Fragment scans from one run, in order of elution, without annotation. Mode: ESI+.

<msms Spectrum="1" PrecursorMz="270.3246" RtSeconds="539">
<mz>86.1039 113.9390 137.0624 158.1910 163.1490 165.0997 213.1081 253.1035 253.1741</mz>
<height>86 97 66 86 100 97 86 100 76</height>
</msms>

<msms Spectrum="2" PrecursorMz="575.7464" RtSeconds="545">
<mz>92.9175 99.0793 109.1024 111.0846 115.0763 117.0920 157.1220 175.1312 186.1245 197.1173 215.1459 221.1585 244.1657 320.2254 331.2303 529.4886 558.4431 573.3564</mz>
<height>13 21 17 15 18 100 15 49 24 19 17 15 15 15 15 13 21 31</height>
</msms>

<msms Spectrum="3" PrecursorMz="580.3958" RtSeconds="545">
<mz>81.0325 117.0921 157.1097 165.1603 174.1460 186.1209 211.2059 227.2003 255.2287 263.2372 273.1922 282.2750 284.3104 295.2257 324.2878 563.5574 577.9254 580.3883</mz>
<height>13 17 11 12 11 24 12 25 21 12 11 19 16 12 13 18 13 100</height>
</msms>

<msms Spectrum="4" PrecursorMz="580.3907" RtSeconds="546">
<mz>87.0439 117.0917 157.1078 186.1231 206.1362 227.2041 255.2391 280.2651 282.2805 283.2647 284.2925 296.2551 312.2975 324.2878 564.5631 577.9013 578.4034 580.3850</mz>
<height>18 28 16 13 12 25 14 14 28 14 16 12 12 16 17 15 15 100</height>
</msms>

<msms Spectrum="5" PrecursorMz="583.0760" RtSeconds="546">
<mz>81.0318 117.0922 175.1355 215.1444 227.2051 244.1655 255.2308 273.1983 280.2646 280.3005 292.2270 544.1962 558.0212 564.5592 580.3893 580.8890 581.4053 581.5701</mz>
<height>16 14 30 17 17 19 22 15 12 12 10 11 21 11 100 49 26 12</height>
</msms>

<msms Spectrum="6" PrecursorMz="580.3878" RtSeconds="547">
<mz>81.0332 99.0842 115.0755 117.0894 186.1236 227.1983 244.1733 254.2452 255.2332 282.2809 296.2543 297.2968 302.7085 339.3118 577.3580 577.4775 578.4165 580.3890</mz>
<height>6 7 7 6 6 7 7 5 12 8 8 5 7 4 7 8 10 100</height>
</msms>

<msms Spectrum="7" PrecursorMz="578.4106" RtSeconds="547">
<mz>81.0329 117.0902 133.0880 175.1352 186.1224 215.1462 227.2000 233.1717 255.2349 280.2654 282.2823 291.2125 302.2067 487.3114 561.4860 575.4110 576.4289 578.4092</mz>
<height>34 84 42 84 31 59 100 66 57 29 35 36 30 36 34 49 31 39</height>
</msms>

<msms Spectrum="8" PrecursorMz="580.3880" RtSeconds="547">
<mz>81.0310 87.0451 117.0890 157.1189 175.1349 186.1267 215.1460 216.1502 227.1699 227.2033 233.1776 242.8696 255.2369 311.3115 406.7661 574.8953 577.4827 580.3903</mz>
<height>9 12 27 6 10 13 12 8 6 9 17 6 13 11 7 7 7 100</height>
</msms>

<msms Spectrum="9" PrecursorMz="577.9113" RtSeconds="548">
<mz>87.0454 101.0964 117.0923 118.0926 135.1207 157.1069 175.1316 177.1187 186.1240 227.1984 233.1735 255.1605 279.2358 302.2160 310.3179 371.2395 575.3525 575.4144</mz>
<height>45 84 94 29 32 39 99 36 100 29 51 42 38 33 31 38 54 71</height>
</msms>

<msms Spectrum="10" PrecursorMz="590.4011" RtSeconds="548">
<mz>81.0319 107.0597 117.0907 175.1332 199.1692 223.1479 233.1803 244.1714 273.1606 310.3136 348.2560 574.6500 587.4189 587.4764 587.5504 588.3914 588.5504 590.4035</mz>
<height>16 10 25 13 12 12 14 11 11 24 23 13 16 15 71 32 89 100</height>
</msms>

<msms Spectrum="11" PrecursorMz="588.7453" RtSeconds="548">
<mz>81.0314 87.0444 117.0891 146.1125 175.1391 228.8172 267.1725 310.3069 352.2508 385.3056 476.0075 493.2905 496.9994 558.0145 585.4048 586.0512 586.3834 586.5935</mz>
<height>59 58 70 39 88 40 42 41 43 44 47 40 40 100 40 88 43 50</height>
</msms>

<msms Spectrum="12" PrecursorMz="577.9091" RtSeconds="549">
<mz>99.0791 117.0931 175.1037 175.1326 186.1260 227.2024 233.1777 234.1808 244.1610 255.2299 283.2627 291.2153 310.3077 313.1959 352.2511 575.3893 575.4089 576.3688</mz>
<height>16 100 20 69 27 26 58 13 17 18 23 27 16 19 24 17 25 20</height>
</msms>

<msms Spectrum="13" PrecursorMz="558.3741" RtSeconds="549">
<mz>87.0450 124.0871 168.0780 171.1471 227.1981 255.2354 259.1236 264.2722 265.2483 276.0695 313.2725 316.2711 385.0496 515.3209 555.4531 556.3914 556.5472 558.3774</mz>
<height>24 46 8 7 8 17 8 7 8 8 10 8 9 7 10 17 9 100</height>
</msms>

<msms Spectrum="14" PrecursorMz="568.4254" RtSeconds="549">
<mz>117.0916 281.2945 282.2798 283.2846 299.3060 300.3099 309.3288 310.3110 311.3148 312.3166 327.3355 328.3427 565.5682 566.5679</mz>
<height>11 13 96 22 17 6 18 100 19 4 14 4 89 39</height>
</msms>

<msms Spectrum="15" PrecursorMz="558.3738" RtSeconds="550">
<mz>81.0278 88.0459 123.0889 124.0866 140.0933 188.0951 199.1672 227.1999 228.2023 255.2322 283.2622 311.2932 469.3438 555.3687 555.6708 556.3769 556.5263 558.3776</mz>
<height>8 6 10 23 5 6 7 7 7 16 7 7 6 13 6 17 10 100</height>
</msms>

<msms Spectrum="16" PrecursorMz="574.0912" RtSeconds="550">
<mz>81.0345 99.0836 117.0924 157.1067 173.1211 175.1337 186.1221 199.1720 204.1479 215.1610 227.2138 233.1763 244.1647 262.2000 291.2148 309.2189 571.4116 572.5098</mz>
<height>16 12 100 18 16 87 34 14 11 17 14 40 23 21 18 19 20 19</height>
</msms>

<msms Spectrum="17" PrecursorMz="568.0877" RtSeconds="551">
<mz>87.0435 117.0921 175.1359 233.1749 281.2965 282.2794 283.2839 299.3062 309.3241 310.3112 311.3136 312.3212 327.3387 328.3429 565.5676 566.5709</mz>
<height>4 13 6 5 10 86 16 18 18 100 34 7 20 5 71 35</height>
</msms>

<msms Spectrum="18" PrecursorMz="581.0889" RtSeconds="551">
<mz>81.0302 115.0761 117.0895 175.1338 185.1244 186.1277 215.1512 227.1989 233.1740 244.1678 273.6982 283.2794 310.3100 546.5294 559.3866 561.4750 564.5760 579.5518</mz>
<height>58 36 100 34 36 43 70 71 41 83 53 49 50 38 65 34 64 57</height>
</msms>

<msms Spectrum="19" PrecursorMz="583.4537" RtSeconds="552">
<mz>81.0314 117.0913 175.1367 186.1259 233.1830 244.1650 266.2906 280.2314 280.2623 281.2605 281.2987 283.2704 418.3102 580.8566 580.8944 581.3457 581.4382 583.4521</mz>
<height>10 16 9 12 8 7 5 7 6 8 5 5 6 6 10 5 37 100</height>
</msms>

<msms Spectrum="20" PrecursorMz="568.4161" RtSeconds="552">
<mz>87.0442 117.0905 175.1357 204.1576 233.1761 281.2987 282.2799 283.2816 284.2849 299.3065 300.3093 309.3311 310.3125 311.3161 327.3364 328.3445 565.5667 566.5685</mz>
<height>5 11 9 5 6 15 97 20 9 24 7 14 98 27 30 6 100 44</height>
</msms>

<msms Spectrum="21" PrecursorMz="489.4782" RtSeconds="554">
<mz>98.9862 143.0871 151.0731 176.1541 249.1994 255.2295 280.2424 310.1829 312.2943 370.3634 413.2502 453.1991 461.4550 473.2450 487.2901 487.3553 487.4335 489.4797</mz>
<height>5 3 6 4 15 10 5 5 5 5 6 4 4 4 5 32 6 100</height>
</msms>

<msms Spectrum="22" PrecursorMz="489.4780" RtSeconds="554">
<mz>194.1360 227.2109 249.1956 263.8335 284.3029 324.2049 347.1384 362.8459 367.3635 443.2499 446.9531 459.4298 459.7878 460.4463 465.7298 487.3238 487.3515 489.4800</mz>
<height>6 4 5 6 5 3 3 6 4 4 3 4 5 10 4 29 19 100</height>
</msms>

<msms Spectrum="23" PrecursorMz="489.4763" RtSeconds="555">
<mz>122.8944 123.0895 124.0910 151.0374 163.0284 165.0948 189.0461 222.2075 233.0691 249.1952 264.2033 309.1831 385.1416 414.4195 461.2336 463.4619 487.3551 489.4789</mz>
<height>6 10 6 5 6 5 7 6 6 17 6 5 6 5 5 10 60 100</height>
</msms>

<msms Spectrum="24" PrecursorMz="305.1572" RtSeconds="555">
<mz>91.0549 140.0783 212.2431 303.1203 303.1456 303.2503 305.1595</mz>
<height>6 7 6 6 14 7 100</height>
</msms>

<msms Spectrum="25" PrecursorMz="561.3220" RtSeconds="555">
<mz>124.0868 174.0905 203.1887 227.2016 263.2388 281.2938 282.2812 283.3043 299.3044 309.3284 310.2689 310.3118 311.3136 327.3404 431.3048 559.3802 559.5071 561.3288</mz>
<height>15 5 5 43 8 6 100 5 9 17 6 78 15 6 5 75 10 60</height>
</msms>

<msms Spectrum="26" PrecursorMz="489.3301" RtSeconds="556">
<mz>85.0298 117.9982 153.1001 189.0389 189.1706 215.0614 249.1954 250.1928 255.2221 256.2341 279.1194 302.1844 413.3673 415.2435 458.4520 487.3568 487.5315 489.3329</mz>
<height>9 11 10 9 12 10 18 25 12 10 9 9 9 11 10 100 10 35</height>
</msms>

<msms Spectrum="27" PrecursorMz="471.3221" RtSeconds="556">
<mz>115.0421 147.0876 159.1177 165.0950 191.0624 240.2781 251.0413 256.2308 264.1278 319.2268 427.2713 450.3915 465.2230 468.3517 468.5588 469.3452 469.4386 471.3261</mz>
<height>6 10 6 7 6 9 9 11 12 6 6 6 6 7 9 5 6 100</height>
</msms>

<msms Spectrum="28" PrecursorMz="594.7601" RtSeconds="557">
<mz>87.0464 117.0911 175.1341 186.1243 204.1532 215.1429 233.1751 244.1696 252.2694 264.2689 265.2709 282.2839 291.2149 302.2058 310.3123 407.3017 576.5746 577.5753</mz>
<height>25 50 34 33 25 12 19 18 17 100 24 15 10 11 28 9 68 36</height>
</msms>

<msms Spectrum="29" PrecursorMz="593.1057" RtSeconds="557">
<mz>175.1340 186.1239 233.1776 247.2442 252.2706 264.2704 265.2719 282.2804 310.3071 311.3163 558.5696 576.5720 577.5704 578.5707 590.0666 590.3969 590.4854 590.7320</mz>
<height>18 25 17 8 12 100 21 13 14 11 11 38 25 11 13 8 15 11</height>
</msms>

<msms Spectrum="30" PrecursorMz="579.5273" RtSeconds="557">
<mz>87.0454 117.0888 143.0888 175.1425 228.2093 264.2697 265.2531 265.2896 281.2667 282.2774 310.3101 316.3239 479.2394 546.5321 576.4066 576.5227 577.4025 577.4437</mz>
<height>81 53 51 93 58 91 93 51 46 82 70 57 78 47 68 49 72 100</height>
</msms>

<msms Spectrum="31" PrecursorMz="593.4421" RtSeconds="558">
<mz>81.0314 99.0853 117.0936 118.0931 175.1362 233.1761 236.2336 252.2685 255.1535 264.2690 265.2690 282.2829 309.3362 310.3142 429.2868 558.5712 576.5733 577.5764</mz>
<height>13 9 29 9 30 23 13 13 9 95 11 23 11 12 10 10 100 22</height>
</msms>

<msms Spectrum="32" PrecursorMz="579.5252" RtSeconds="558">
<mz>121.1010 167.1427 180.9011 203.1291 227.2028 255.2303 279.2682 282.2826 283.2722 292.3112 297.2431 311.2929 532.4384 562.5550 564.5782 576.3898 576.4136 576.5660</mz>
<height>51 71 47 78 94 46 50 83 46 58 44 56 53 47 57 50 85 100</height>
</msms>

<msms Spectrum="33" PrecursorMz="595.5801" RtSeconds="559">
<mz>115.0765 117.0917 175.1366 186.1247 233.1767 236.2382 252.2693 264.2696 265.2723 266.2757 282.2776 283.2903 292.3049 310.3130 558.5618 576.5703 577.5765 578.5709</mz>
<height>8 22 13 27 11 13 12 100 17 8 17 9 8 12 7 59 40 7</height>
</msms>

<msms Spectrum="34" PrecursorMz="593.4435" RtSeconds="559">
<mz>81.0325 117.0915 118.0954 175.1329 186.1231 215.1451 233.1729 236.2388 264.2690 265.2752 282.2791 292.3032 352.2504 505.3271 558.5617 559.5617 576.5706 577.5754</mz>
<height>17 54 9 19 20 11 17 14 100 14 14 7 10 7 12 8 78 41</height>
</msms>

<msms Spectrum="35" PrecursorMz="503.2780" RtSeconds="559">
<mz>108.0465 165.0913 175.1357 193.1881 205.2015 311.2857 353.2241 381.3890 399.2421 400.2461 457.2719 460.6916 500.4016 501.3510 501.4358 503.2817</mz>
<height>6 9 7 6 8 6 6 6 14 6 5 5 5 18 6 100</height>
</msms>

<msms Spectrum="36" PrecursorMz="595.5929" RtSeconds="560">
<mz>117.0924 175.1337 186.1246 215.1474 233.1728 236.2333 244.1695 252.2669 264.2691 265.2736 273.1776 282.2777 292.3006 310.3094 576.5735 577.5724 578.5742 593.6013</mz>
<height>29 20 12 13 14 9 10 15 100 12 6 15 11 8 50 22 9 7</height>
</msms>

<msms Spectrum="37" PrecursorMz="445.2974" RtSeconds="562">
<mz>85.1015 140.0705 145.0246 173.1307 176.0643 212.0764 226.0394 265.1548 271.1598 278.8947 301.1868 331.2126 359.0425 367.2621 409.7992 410.1733 443.3297 445.3023</mz>
<height>11 9 12 9 8 9 8 15 14 15 8 9 16 12 8 11 96 100</height>
</msms>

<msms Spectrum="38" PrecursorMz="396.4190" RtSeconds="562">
<mz>141.1323 182.0983 200.2031 215.1462 227.1870 239.1473 299.1580 340.3529 369.1012 384.0959 394.2161 394.2862 394.3588 394.4489 396.4235</mz>
<height>6 8 7 5 6 6 6 5 9 5 5 4 6 4 100</height>
</msms>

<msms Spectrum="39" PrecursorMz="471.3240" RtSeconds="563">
<mz>200.2011 201.1997 239.2414 264.1352 289.1301 343.9228 356.3435 404.0294 409.0005 426.1471 455.3901 468.3975 469.1589 469.3246 469.4138 471.3299</mz>
<height>5 6 6 8 5 5 5 6 8 8 7 12 7 8 14 100</height>
</msms>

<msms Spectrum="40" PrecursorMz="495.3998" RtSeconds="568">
<mz>87.0423 98.9843 100.1266 116.9963 118.9925 138.0692 145.0889 188.0998 205.1320 213.1517 267.1705 435.3563 436.3711 457.3472 490.4918 493.2278</mz>
<height>8 100 7 8 4 4 5 5 4 4 16 17 16 18 4 6</height>
</msms>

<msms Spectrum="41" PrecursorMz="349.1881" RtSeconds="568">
<mz>151.0964 199.1652 207.0805 273.0772 317.2046 347.1324 347.1732</mz>
<height>58 54 47 47 30 49 100</height>
</msms>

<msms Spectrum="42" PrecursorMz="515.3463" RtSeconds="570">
<mz>86.0092 98.9819 101.0628 115.1111 168.1028 178.1043 249.2029 256.2627 344.3474 366.1718 417.2938 469.3171 473.8514 477.3583 512.3851 512.4879 513.3472 513.4931</mz>
<height>78 43 50 55 57 43 48 81 53 55 48 48 64 47 83 85 100 74</height>
</msms>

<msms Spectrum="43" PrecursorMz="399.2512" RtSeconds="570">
<mz>101.0977 143.0090 195.1404 199.0817 234.1003 242.2973 260.1465 296.3051 299.1602 300.1852 338.1744 352.3598 379.3184 396.4332 397.2929 397.3311 397.4275 399.2532</mz>
<height>37 9 11 31 9 14 11 12 46 17 10 12 20 12 22 10 40 100</height>
</msms>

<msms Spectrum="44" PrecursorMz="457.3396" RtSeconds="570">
<mz>124.0858 163.1117 177.0616 270.2503 313.1270 389.2371 411.2740 454.3832 454.4610 455.1880 455.2647 455.3315 457.3451</mz>
<height>8 8 12 7 9 6 8 6 5 7 7 14 100</height>
</msms>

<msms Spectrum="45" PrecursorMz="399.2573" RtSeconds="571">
<mz>83.0836 89.0604 101.0975 185.8940 199.0714 243.0325 266.9798 299.1649 300.1746 311.2926 355.1921 358.3227 380.3539 396.3786 396.4378 396.9109 397.0350 397.4193</mz>
<height>33 27 69 36 77 24 30 100 35 23 29 40 27 41 43 25 28 54</height>
</msms>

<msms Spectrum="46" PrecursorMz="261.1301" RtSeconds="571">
<mz>123.1131 162.1037 164.0754 177.0640 178.1207 183.2136 199.1337 231.0288 261.1334</mz>
<height>9 8 14 9 10 6 7 5 100</height>
</msms>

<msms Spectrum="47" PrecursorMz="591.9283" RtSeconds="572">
<mz>101.0609 128.1085 186.1248 227.2002 264.2679 265.2739 282.2788 283.2555 292.2991 310.3104 311.3085 334.2529 352.2469 572.4891 576.5817 589.3851 589.4243 590.4135</mz>
<height>26 15 14 45 100 31 24 24 17 22 25 17 23 16 44 28 17 19</height>
</msms>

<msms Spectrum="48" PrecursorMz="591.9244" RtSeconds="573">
<mz>87.0479 99.0833 117.0924 199.1411 227.2050 254.2536 255.2346 264.2674 265.2775 283.2664 310.3084 311.3185 366.2753 576.5723 588.5547 589.3615 589.5605 591.9266</mz>
<height>30 21 28 20 27 26 26 27 24 66 25 30 22 100 45 29 22 21</height>
</msms>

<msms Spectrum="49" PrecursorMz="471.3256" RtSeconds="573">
<mz>98.9854 117.0915 165.0897 205.0514 298.2366 308.9713 355.0415 379.3147 465.8705 468.4699 469.3104 471.3309</mz>
<height>4 9 5 4 6 3 7 4 3 7 10 100</height>
</msms>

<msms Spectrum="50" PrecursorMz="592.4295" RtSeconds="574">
<mz>227.1982 236.2389 255.2313 264.2749 265.2747 273.1922 282.2906 283.2611 291.2157 310.3084 327.3244 435.6871 576.5783 589.3529 589.3934 590.3568 590.4316 592.4243</mz>
<height>33 36 54 73 34 36 33 59 42 64 33 30 97 40 74 40 81 100</height>
</msms>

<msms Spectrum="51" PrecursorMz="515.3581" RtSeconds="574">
<mz>87.0431 120.0818 133.0864 143.0123 167.1420 235.1677 238.2547 282.3134 291.2362 327.1978 473.0307 496.4031 499.3236 512.3571 512.5054 513.4017 513.5165 515.3535</mz>
<height>7 6 5 9 6 7 8 7 7 6 7 8 6 12 11 14 14 100</height>
</msms>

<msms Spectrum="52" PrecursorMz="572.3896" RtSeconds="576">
<mz>173.0932 227.1995 283.2705 326.2990 406.0501 535.5276 541.4628 552.5322 553.5320 569.3145 569.4116 569.4782 569.5748 569.9339 570.3154 570.4119 570.5471 572.3917</mz>
<height>5 10 8 6 5 7 5 7 5 14 7 7 5 6 8 8 42 100</height>
</msms>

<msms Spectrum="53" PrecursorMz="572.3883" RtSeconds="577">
<mz>146.0923 161.1161 172.0984 188.0605 195.1785 227.1900 255.2338 285.2831 450.3334 533.5502 535.5217 552.5468 569.3250 569.3881 569.8980 570.4660 570.5407 572.3904</mz>
<height>14 7 7 8 11 8 8 8 13 8 7 22 18 16 8 17 38 100</height>
</msms>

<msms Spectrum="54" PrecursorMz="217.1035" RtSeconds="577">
<mz>132.0629 174.1755 191.0886 196.0847 217.1041</mz>
<height>7 6 6 5 100</height>
</msms>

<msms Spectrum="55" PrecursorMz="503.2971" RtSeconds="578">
<mz>81.0707 137.1356 147.1192 167.0925 173.1340 221.1474 286.0878 287.1321 312.2878 377.0890 415.2486 416.2411 457.2833 458.3193 459.3459 490.1956 501.3028 501.3400</mz>
<height>39 32 35 35 40 32 33 30 38 30 32 48 100 40 56 30 61 91</height>
</msms>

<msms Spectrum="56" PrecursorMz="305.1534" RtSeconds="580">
<mz>80.9486 124.0864 163.1324 257.2667 303.1428 303.2847 305.1563</mz>
<height>5 5 5 4 18 6 100</height>
</msms>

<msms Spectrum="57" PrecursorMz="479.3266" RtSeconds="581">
<mz>87.0461 98.9859 116.9947 177.1278 200.2032 228.2326 255.2434 256.2633 267.1685 268.2628 293.2122 311.1060 312.1332 354.3575 414.8536 435.3661 445.1383 479.3219</mz>
<height>7 78 14 6 7 25 6 38 13 7 9 7 7 7 7 10 6 100</height>
</msms>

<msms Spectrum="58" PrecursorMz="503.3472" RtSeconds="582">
<mz>123.0429 209.0898 216.8754 310.3083 311.2935 343.2279 399.2397 411.1650 436.2308 437.9622 457.2731 459.2610 485.1862 495.3068 501.2832 501.3304 501.3748 501.4013</mz>
<height>55 42 42 39 40 39 60 39 40 52 100 48 35 39 35 85 73 84</height>
</msms>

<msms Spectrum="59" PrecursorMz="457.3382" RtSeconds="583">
<mz>119.0863 133.0384 133.0844 140.0674 153.0040 203.1080 315.1738 353.2266 402.0394 411.3200 416.2400 450.7777 453.3248 454.4253 455.3187 457.3421</mz>
<height>4 6 4 3 4 3 5 3 3 3 5 5 3 7 5 100</height>
</msms>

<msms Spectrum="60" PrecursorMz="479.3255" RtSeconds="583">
<mz>84.0909 98.9848 99.1365 113.0597 124.9372 133.0827 228.2305 256.2644 265.1601 267.1701 311.1378 391.2276 421.2421 435.3636 436.3712 455.4671 477.3121 479.3216</mz>
<height>6 98 6 6 18 6 7 25 6 25 17 8 7 19 9 6 6 100</height>
</msms>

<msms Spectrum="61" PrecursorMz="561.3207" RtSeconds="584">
<mz>124.0896 124.9407 125.0886 160.1132 239.0820 282.2816 310.3136 395.3840 457.2863 469.3124 481.1284 489.4047 515.3199 558.3817 559.3797 559.4581 559.5161 561.3276</mz>
<height>12 6 6 6 5 13 12 7 6 5 6 6 6 9 74 7 28 100</height>
</msms>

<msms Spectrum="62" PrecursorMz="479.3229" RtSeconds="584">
<mz>85.1024 88.9828 89.0605 98.9861 116.9938 124.9408 159.1185 228.2342 256.2659 267.1808 311.1349 331.2011 397.3234 419.1910 435.3588 477.2769 477.3158 479.3232</mz>
<height>8 8 7 43 12 21 8 18 28 15 6 6 7 6 10 7 7 100</height>
</msms>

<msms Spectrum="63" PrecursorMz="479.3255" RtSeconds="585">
<mz>87.0514 98.9849 116.9975 228.2331 233.0693 251.0767 254.2493 256.2655 311.1375 311.2979 312.2216 347.1447 351.0066 419.2832 435.3590 436.3527 459.2786 479.3223</mz>
<height>7 90 5 6 9 10 13 14 6 6 6 6 6 7 8 9 7 100</height>
</msms>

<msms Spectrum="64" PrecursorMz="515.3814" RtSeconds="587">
<mz>88.0778 115.0735 133.0847 176.9538 223.1859 274.2770 311.3005 341.1441 381.2902 383.1939 405.8291 435.3539 471.3426 491.3360 503.0984 512.3749 512.5032 513.1541</mz>
<height>46 46 43 56 54 39 44 52 48 41 69 39 37 46 37 48 100 56</height>
</msms>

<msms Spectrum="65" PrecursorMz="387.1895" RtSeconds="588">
<mz>89.0561 95.0877 151.0279 167.1051 219.1228 265.1645 283.1516 293.1036 321.2108 324.3268 341.1967 342.1885 369.2471 371.2303 384.2499 385.2084 385.2680</mz>
<height>17 17 13 22 17 11 19 10 22 20 41 11 14 12 15 22 100</height>
</msms>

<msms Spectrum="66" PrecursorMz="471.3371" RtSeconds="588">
<mz>85.1033 186.1350 226.8692 254.1393 293.2505 339.3265 425.3289 426.3259 427.0085 429.2828 453.3279 454.1313 468.3751 468.5368 469.3086 469.3844 469.4484 469.4862</mz>
<height>86 57 67 86 52 45 62 52 45 50 55 55 74 86 100 48 67 43</height>
</msms>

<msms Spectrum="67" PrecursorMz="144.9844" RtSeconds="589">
<mz>121.9659 122.9680 131.9651 133.9571 144.9818</mz>
<height>100 4 17 6 34</height>
</msms>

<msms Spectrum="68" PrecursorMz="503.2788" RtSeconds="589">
<mz>117.0885 164.1071 261.1173 283.2403 297.2993 311.2958 327.1405 348.1779 411.2749 434.1925 457.2562 463.3944 500.4577 501.2432 501.3213 501.3767 501.5234 503.2842</mz>
<height>3 4 3 5 5 7 3 3 4 3 5 4 6 4 6 7 3 100</height>
</msms>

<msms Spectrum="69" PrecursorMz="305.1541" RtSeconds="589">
<mz>91.0611 124.0882 128.9852 279.0606 285.3006 303.1426 303.3128 305.1562</mz>
<height>4 3 3 3 4 6 4 100</height>
</msms>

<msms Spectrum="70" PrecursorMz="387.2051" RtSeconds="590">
<mz>89.0612 111.1214 125.1342 133.0856 214.1478 227.1376 273.2242 278.2313 283.1454 334.0414 341.2002 368.2665 371.2139 372.2334 385.1668 385.2633</mz>
<height>21 19 19 41 22 23 13 17 17 22 36 14 19 17 13 100</height>
</msms>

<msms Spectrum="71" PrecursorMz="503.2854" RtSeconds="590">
<mz>87.0482 100.1142 101.0614 169.1221 188.0642 249.2003 297.1765 306.3116 324.3205 415.2242 457.2799 458.2762 458.3448 501.2876 501.3347 501.3770 503.2833</mz>
<height>7 5 6 4 8 7 5 3 5 4 26 7 4 4 11 13 100</height>
</msms>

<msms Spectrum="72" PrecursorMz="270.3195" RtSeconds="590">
<mz>85.1023 156.1758 199.1030 229.1438 246.9604 251.1805 254.2449 255.1795</mz>
<height>65 97 74 71 52 84 100 58</height>
</msms>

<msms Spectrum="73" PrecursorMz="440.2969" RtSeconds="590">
<mz>87.0425 98.9854 161.0654 242.2930 283.2596 423.2484 437.1964 437.2396 437.8104 438.2445 438.2967 438.5042 440.2969</mz>
<height>6 22 6 6 4 4 9 10 7 15 5 100 7</height>
</msms>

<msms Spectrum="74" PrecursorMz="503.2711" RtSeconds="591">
<mz>131.0744 153.0991 179.0677 231.1193 297.0671 357.1862 399.2330 406.4387 418.1258 421.2215 433.2115 437.1970 457.2748 458.2851 476.3748 478.9855 487.4847 501.3640</mz>
<height>27 70 25 23 25 40 30 25 26 38 30 34 43 37 25 33 31 100</height>
</msms>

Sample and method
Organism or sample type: Homo sapiens
Acquired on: maXis
Study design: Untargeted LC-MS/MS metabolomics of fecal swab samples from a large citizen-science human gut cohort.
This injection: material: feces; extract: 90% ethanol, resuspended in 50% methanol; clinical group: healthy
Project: AmericanGut3K dataset
Tags: Fecal
